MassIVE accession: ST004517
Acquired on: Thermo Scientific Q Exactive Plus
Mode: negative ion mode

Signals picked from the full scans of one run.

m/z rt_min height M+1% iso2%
748.8775 0.67 2.9e5 26 -
86.9937 0.67 2.8e5 - -
680.8792 0.67 2.7e5 - -
314.9003 0.67 2.7e5 - -
426.8834 0.67 2.5e5 30 65
618.8599 0.67 2.1e5 - -
760.8567 0.67 2.0e5 - -
292.9300 0.67 2.0e5 - -
816.8899 0.67 1.9e5 65 -
178.9492 0.67 1.8e5 - -
762.8572 0.67 1.5e5 - -
419.8949 0.67 9.4e4 - -
311.9700 0.67 9.4e4 - -
159.1912 0.69 1.3e5 - -
198.9228 0.69 1.1e5 - -
176.9694 0.69 9.9e4 - -
260.1254 0.70 7.2e5 - -
279.1563 0.70 6.9e5 - -
277.1407 0.70 4.4e5 - -
323.1460 0.70 4.3e5 - -
98.9559 0.71 9.2e5 - -
281.0733 0.71 8.6e5 - -
245.0557 0.71 2.4e5 - -
180.0881 0.71 2.0e5 - -
93.0458 0.71 1.9e5 - -
155.0594 0.71 1.6e5 - -
309.0797 0.73 6.7e5 - -
174.1020 0.73 1.5e5 - -
156.0780 0.73 1.5e5 - -
302.1360 0.74 4.3e5 - -
259.0643 0.74 3.1e5 - -
284.1254 0.75 7.0e5 - -
317.1469 0.75 5.1e5 - -
222.0985 0.75 4.8e5 - -
321.1304 0.75 4.7e5 - -
217.1195 0.75 4.1e5 - -
239.0166 0.77 7.2e5 - -
162.0409 0.77 5.0e5 - -
167.0133 0.78 8.7e5 - -
147.0432 0.78 8.6e5 - -
250.0934 0.78 8.6e5 - -
260.0891 0.78 7.3e5 - -
305.0648 0.78 7.2e5 - -
247.0588 0.78 6.4e5 - -
164.0389 0.78 6.0e5 - -
259.0130 0.78 5.9e5 - -
365.0856 0.78 5.5e5 - -
168.0279 0.78 4.6e5 - -
294.0834 0.78 4.2e5 - -
293.0995 0.78 3.7e5 - -
206.0672 0.78 3.6e5 - -
182.9969 0.79 8.3e5 - -
245.1255 0.79 7.9e5 - -
381.0979 0.79 7.4e5 - -
274.1048 0.79 7.4e5 - -
209.0302 0.79 7.0e5 - -
258.0385 0.79 6.5e5 - -
349.0904 0.79 6.5e5 - -
354.1519 0.79 5.5e5 - -
560.1834 0.79 4.6e5 - -
268.9655 0.79 4.5e5 - -
255.0723 0.79 4.4e5 - -
337.1253 0.79 3.4e5 - -
474.1465 0.79 3.4e5 - -
214.0338 0.79 3.3e5 - -
264.1089 0.79 3.1e5 - -
162.0774 0.79 2.8e5 - -
393.0806 0.79 2.6e5 - -
313.1146 0.79 2.3e5 - -
243.0182 0.79 2.1e5 - -
340.1252 0.79 2.0e5 - -
211.0827 0.79 1.9e5 - -
333.0503 0.80 9.6e5 - -
190.0723 0.80 8.0e5 - -
369.0677 0.80 7.8e5 - -
246.1098 0.80 7.7e5 - -
325.0778 0.80 6.3e5 - -
701.1914 0.80 4.4e5 - -
458.1519 0.80 4.1e5 - -
189.0882 0.80 3.7e5 - -
436.1571 0.80 3.3e5 - -
192.0517 0.80 2.7e5 - -
341.0737 0.80 2.0e5 - -
845.2825 0.81 6.4e5 - -
303.1199 0.81 6.0e5 - -
300.0396 0.81 5.5e5 - -
158.0460 0.81 4.9e5 - -
343.1244 0.81 4.5e5 - -
583.1462 0.81 4.5e5 - -
318.0503 0.81 4.3e5 - -
519.1566 0.81 3.8e5 - -
487.1780 0.81 3.6e5 - -
447.1360 0.81 3.4e5 - -
711.2195 0.81 3.1e5 - -
389.1306 0.81 3.0e5 - -
234.0984 0.81 2.4e5 - -
165.0768 0.81 2.4e5 - -
318.1308 0.81 2.2e5 - -
222.0621 0.81 2.2e5 - -
546.1675 0.81 2.0e5 - -
